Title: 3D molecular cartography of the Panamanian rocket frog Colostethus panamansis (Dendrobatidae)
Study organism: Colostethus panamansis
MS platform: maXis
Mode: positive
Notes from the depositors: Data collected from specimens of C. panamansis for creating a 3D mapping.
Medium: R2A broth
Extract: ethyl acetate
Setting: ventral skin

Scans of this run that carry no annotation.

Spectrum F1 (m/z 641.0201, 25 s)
{"mz": [602.0294, 501.4189, 404.1330, 292.9073, 256.9395], "i": [100, 19, 18, 18, 25]}

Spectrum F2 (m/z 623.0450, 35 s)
{"mz": [558.0202, 541.0139, 540.0089, 477.9922, 475.9967, 457.9887, 455.9893, 415.9753, 413.9786, 393.9732, 353.9576, 351.9616, 331.9546, 289.9433], "i": [35, 11, 100, 43, 21, 6, 19, 14, 13, 23, 6, 10, 12, 8]}

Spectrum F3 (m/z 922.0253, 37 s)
{"mz": [677.9396, 621.7681, 247.9297, 98.9738], "i": [79, 81, 74, 100]}

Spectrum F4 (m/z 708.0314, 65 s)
{"mz": [705.9941, 692.0084, 690.9847, 690.0073, 688.0009, 672.0251, 670.0012, 622.0167, 603.0170, 602.0201, 582.0195, 562.0034, 519.9973, 513.9619], "i": [13, 7, 12, 15, 10, 10, 9, 7, 16, 100, 24, 10, 12, 7]}

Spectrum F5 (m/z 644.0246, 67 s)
{"mz": [391.1058, 378.9045, 369.1191, 305.9005, 304.8949, 288.9176, 274.8741, 244.9236, 242.9210, 236.8990, 226.9522, 207.0461, 122.9255, 106.9521], "i": [22, 21, 24, 16, 39, 26, 18, 19, 57, 19, 100, 20, 15, 31]}

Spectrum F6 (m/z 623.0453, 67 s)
{"mz": [558.0138, 541.0141, 540.0075, 477.9901, 475.9914, 455.9889, 415.9737, 413.9731, 393.9717, 331.9544, 289.9441, 242.9255, 226.9570, 122.9234], "i": [38, 17, 100, 39, 30, 29, 16, 20, 30, 20, 18, 12, 10, 11]}

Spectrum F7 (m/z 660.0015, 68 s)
{"mz": [430.9093, 378.8988, 362.9216, 320.8663, 310.9165, 274.8731, 260.9021, 258.8988, 242.9273, 226.9496, 190.9110, 158.9629, 122.9250, 106.9501], "i": [13, 25, 16, 15, 18, 18, 15, 58, 100, 45, 15, 27, 37, 19]}

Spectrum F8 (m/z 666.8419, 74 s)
{"mz": [394.8779, 378.9007, 274.8742, 260.8949, 258.8990, 244.9241, 242.9252, 226.9510, 206.8850, 190.9120, 174.9380, 124.9210, 122.9243, 106.9496], "i": [8, 12, 7, 8, 73, 6, 100, 20, 6, 19, 31, 12, 57, 20]}

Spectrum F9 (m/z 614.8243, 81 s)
{"mz": [394.8730, 344.0621, 276.8710, 274.8739, 260.9026, 258.8990, 242.9260, 226.9498, 206.8849, 190.9114, 174.9380, 124.9215, 122.9254, 106.9494], "i": [7, 6, 5, 15, 7, 47, 46, 10, 9, 24, 16, 15, 100, 9]}

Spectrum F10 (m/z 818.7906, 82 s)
{"mz": [462.8610, 412.8444, 410.8502, 394.8777, 362.9285, 274.8745, 260.8973, 258.9011, 242.9259, 226.9496, 190.9138, 176.9389, 124.9223, 122.9234], "i": [23, 10, 16, 30, 9, 34, 14, 100, 66, 12, 41, 14, 17, 43]}

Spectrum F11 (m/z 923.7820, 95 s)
{"mz": [921.9977, 915.2692, 895.2375, 753.1966, 752.7049, 610.1768, 449.1236, 448.1225, 430.1108, 286.0682, 268.0600, 250.0518, 184.0367, 142.0241], "i": [15, 15, 15, 15, 22, 16, 15, 85, 23, 100, 23, 15, 16, 14]}

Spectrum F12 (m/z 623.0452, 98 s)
{"mz": [558.0123, 541.0068, 540.0060, 478.9868, 477.9894, 475.9945, 457.9836, 455.9896, 415.9724, 413.9751, 393.9720, 351.9587, 349.9672, 331.9547], "i": [32, 16, 100, 6, 33, 23, 6, 17, 13, 13, 26, 6, 5, 10]}

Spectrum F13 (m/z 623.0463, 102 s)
{"mz": [558.0157, 541.0059, 540.0059, 477.9865, 475.9925, 457.9831, 455.9861, 415.9726, 413.9775, 393.9720, 351.9606, 331.9532, 289.9442, 287.9477], "i": [34, 9, 100, 36, 21, 5, 12, 16, 18, 20, 8, 11, 6, 6]}

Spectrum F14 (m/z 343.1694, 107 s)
{"mz": [343.1681, 326.1395, 286.1402, 268.1316, 211.1095, 209.0931, 190.0893, 189.0874, 156.0835, 155.0824, 129.1036, 128.0876, 127.0860, 110.0708], "i": [2, 2, 9, 3, 2, 3, 6, 49, 3, 28, 4, 7, 100, 3]}

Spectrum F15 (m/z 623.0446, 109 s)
{"mz": [558.0149, 541.0085, 540.0064, 477.9894, 475.9930, 457.9809, 455.9868, 415.9713, 413.9776, 393.9695, 351.9584, 331.9518, 311.9476, 289.9442], "i": [37, 13, 100, 35, 21, 7, 18, 12, 13, 21, 9, 12, 6, 7]}

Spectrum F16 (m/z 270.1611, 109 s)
{"mz": [253.1265, 236.1042, 212.1109, 211.1081, 210.1223, 184.1098, 183.1138, 182.1300, 166.1002, 165.1024, 164.1177, 141.0666, 112.0829, 110.0709], "i": [7, 5, 12, 100, 37, 3, 41, 6, 5, 22, 5, 25, 3, 4]}

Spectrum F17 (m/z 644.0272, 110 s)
{"mz": [642.2670, 622.0636, 498.1911, 483.5674, 448.1190, 428.9921, 399.6749, 387.0034, 376.0504, 279.1044, 226.8061, 192.0449, 129.1010, 112.0898], "i": [61, 56, 67, 79, 100, 56, 57, 59, 67, 61, 66, 54, 57, 62]}

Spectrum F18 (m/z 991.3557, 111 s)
{"mz": [752.6965, 551.2381, 527.1589, 488.1743, 487.1635, 365.1389, 326.1151, 325.1104, 289.0927, 271.0815, 163.0596, 145.0466, 127.0388, 97.0273], "i": [5, 5, 5, 5, 12, 9, 22, 100, 10, 7, 78, 41, 15, 7]}

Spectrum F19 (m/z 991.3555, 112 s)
{"mz": [955.1686, 799.1907, 761.6321, 488.1743, 366.1376, 327.1227, 326.1225, 325.1159, 289.0908, 247.1383, 164.0601, 163.0614, 145.0499, 109.0163], "i": [6, 7, 6, 7, 6, 6, 15, 100, 10, 7, 6, 34, 37, 8]}

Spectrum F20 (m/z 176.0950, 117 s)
{"mz": [169.9505, 158.0797, 153.9602, 132.9542, 130.0845, 118.9367, 114.0541, 113.0737, 112.9339, 112.0749], "i": [4, 13, 5, 4, 29, 7, 7, 8, 6, 100]}

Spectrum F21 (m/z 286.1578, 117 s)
{"mz": [253.0970, 251.1066, 227.1026, 226.1208, 209.0906, 208.1071, 199.1071, 182.0977, 181.0963, 173.0954, 156.0846, 139.0519, 116.0700, 112.0821], "i": [15, 11, 92, 13, 95, 11, 11, 22, 100, 9, 9, 19, 20, 9]}

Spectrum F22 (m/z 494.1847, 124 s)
{"mz": [278.0957, 260.0882, 217.0860, 203.0669, 190.0888, 189.0874, 187.0705, 175.0715, 171.0774, 163.0713, 157.0612, 154.0516, 144.0662, 129.0641], "i": [36, 28, 41, 88, 21, 100, 36, 60, 30, 43, 37, 31, 23, 17]}

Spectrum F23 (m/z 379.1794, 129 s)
{"mz": [326.1490, 325.1401, 279.1368, 225.1250, 217.0450, 216.1208, 203.0974, 198.1121, 180.1004, 179.1184, 173.0302, 130.0842, 130.0507, 107.0486], "i": [23, 100, 29, 40, 11, 16, 13, 17, 22, 10, 9, 9, 10, 12]}

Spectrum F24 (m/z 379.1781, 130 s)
{"mz": [326.1444, 325.1381, 279.1349, 243.1336, 225.1225, 216.1232, 180.1006, 179.1187, 162.0889, 156.1049, 148.0664, 130.0832, 129.0995, 118.0899], "i": [21, 100, 16, 14, 35, 10, 9, 15, 16, 8, 9, 18, 11, 10]}

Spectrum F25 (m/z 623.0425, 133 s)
{"mz": [623.0346, 558.0212, 541.0148, 540.0096, 477.9930, 475.9961, 457.9863, 455.9920, 415.9742, 413.9821, 393.9763, 351.9648, 331.9565, 289.9464], "i": [100, 29, 10, 83, 31, 18, 7, 15, 11, 14, 23, 8, 12, 8]}

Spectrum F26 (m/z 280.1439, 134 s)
{"mz": [263.9045, 262.1257, 244.1186, 217.1236, 216.1237, 199.1091, 198.1146, 156.1057, 154.0760, 130.0863, 114.0888, 114.0481, 112.0352, 102.0531], "i": [13, 35, 42, 14, 100, 12, 32, 13, 15, 11, 12, 16, 11, 16]}

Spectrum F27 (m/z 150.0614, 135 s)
{"mz": [137.0464, 136.0338, 135.0294, 134.0559, 134.0358, 128.0432, 124.0914, 124.0742, 110.0335, 109.0503, 105.0454, 99.0434], "i": [4, 3, 100, 8, 8, 15, 4, 8, 54, 13, 5, 7]}

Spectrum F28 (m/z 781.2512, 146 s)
{"mz": [773.2227, 772.2299, 611.1708, 610.1742, 529.1485, 449.1190, 448.1200, 430.1062, 287.0697, 286.0692, 268.0569, 250.0509, 184.0384, 127.0412], "i": [15, 30, 17, 78, 20, 19, 74, 15, 37, 100, 37, 24, 27, 21]}

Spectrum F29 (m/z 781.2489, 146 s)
{"mz": [772.2283, 611.1862, 610.1801, 449.1195, 448.1241, 430.1129, 412.1086, 346.0941, 286.0701, 268.0600, 250.0409, 225.0160, 184.0372, 142.0282], "i": [45, 22, 68, 15, 100, 20, 13, 18, 89, 32, 26, 20, 37, 27]}

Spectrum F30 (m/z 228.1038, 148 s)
{"mz": [212.9512, 211.0718, 202.9672, 194.9387, 185.9528, 184.9579, 166.9449, 151.0473, 142.0652, 141.1067, 141.0665, 132.9419, 130.9233, 116.9872], "i": [33, 25, 23, 27, 9, 17, 21, 10, 10, 11, 100, 10, 10, 9]}
